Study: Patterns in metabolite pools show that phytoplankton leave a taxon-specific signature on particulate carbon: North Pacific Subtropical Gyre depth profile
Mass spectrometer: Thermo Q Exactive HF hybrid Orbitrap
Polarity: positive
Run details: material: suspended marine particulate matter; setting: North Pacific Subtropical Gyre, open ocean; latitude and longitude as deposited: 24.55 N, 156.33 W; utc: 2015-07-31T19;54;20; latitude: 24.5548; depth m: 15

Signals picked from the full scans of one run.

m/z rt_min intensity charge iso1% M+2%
136.062 6.55 2.3e6 1 5 -
111.044 6.55 2.2e6 - - -
129.055 6.55 1.3e6 - - -
99.045 6.55 1.1e6 - - -
127.039 6.93 2.7e6 - - -
111.044 6.93 1.2e6 - - -
136.062 7.07 9.4e5 - - -
127.039 7.07 8.4e5 - - -
456.275 7.08 8.0e5 1 28 4
127.039 7.26 3.6e6 - - -
111.044 7.26 2.3e6 - - -
158.154 7.26 8.3e5 1 9 -
136.062 7.27 1.3e6 1 5 -
127.039 7.44 8.6e5 - - -
127.039 7.50 1.6e6 - - -
136.062 7.50 1.4e6 1 5 -
568.297 7.59 1.8e6 1 27 6
573.252 7.59 7.9e5 1 24 5
127.039 7.62 2.3e6 - - -
136.062 7.62 1.3e6 1 5 1
111.044 7.62 8.1e5 - - -
139.018 7.64 4.3e6 - - -
154.990 7.64 4.2e6 - - -
188.062 7.74 3.3e6 2 17 -
196.048 7.74 1.3e6 2 18 -
208.575 7.74 1.2e6 2 19 -
274.090 7.74 7.8e5 2 23 -
118.065 7.76 3.5e6 1 8 -
127.039 7.84 3.8e6 - - -
136.062 7.84 1.6e6 1 5 -
111.044 7.84 9.7e5 - - -
127.039 7.87 1.3e6 - - -
111.040 7.90 1.1e6 - - -
244.191 7.93 1.2e6 1 14 -
226.180 7.94 9.7e5 1 12 -
149.023 8.02 1.8e6 1 8 -
177.055 8.02 9.0e5 1 10 -
223.097 8.02 8.4e5 1 14 -
127.039 8.04 9.1e5 - - -
180.045 8.07 1.2e6 1 6 -
102.034 8.09 7.4e6 - - -
127.039 8.20 1.1e6 - - -
136.062 8.20 8.1e5 - - -
164.067 8.23 9.0e5 1 6 14
182.136 8.36 1.0e6 1 10 3
127.039 8.48 1.7e6 - - -
136.062 8.48 1.6e6 1 4 -
172.170 8.52 4.7e6 1 11 -
235.133 8.56 2.3e6 1 15 -
208.040 8.91 1.2e6 - - -
314.185 8.95 9.7e5 1 22 5
274.274 9.03 1.0e6 1 15 -
122.547 9.08 6.3e6 - - -
331.191 9.18 8.4e5 1 21 -
333.206 9.43 1.1e6 1 20 2
317.211 9.53 8.7e5 1 20 2
299.201 9.53 8.2e5 1 20 2
110.020 10.00 7.1e6 - - -
269.211 10.10 1.1e7 1 18 1
155.107 10.10 2.5e6 1 9 -
223.206 10.10 2.2e6 1 14 1
251.201 10.10 1.6e6 1 16 1
291.193 10.10 8.9e5 1 17 -
275.219 10.10 7.7e5 1 16 7
325.238 10.19 4.4e6 1 21 2
307.227 10.19 1.6e6 1 18 2
370.296 10.19 9.9e5 1 23 3
196.017 10.37 1.3e6 - - -
242.284 10.45 2.0e6 1 17 1
321.243 10.48 4.1e6 1 21 2
321.243 10.61 3.0e6 1 21 2
279.159 10.67 1.2e6 1 17 -
149.024 10.67 9.5e5 1 8 -
313.144 10.95 1.7e6 1 22 1
242.284 11.13 1.1e7 1 18 1
270.279 11.70 4.1e6 1 19 1
338.342 13.10 1.2e6 1 23 2
435.411 13.60 1.0e6 1 29 4
435.411 14.19 2.3e6 1 44 7
92.037 17.98 8.1e5 - - -
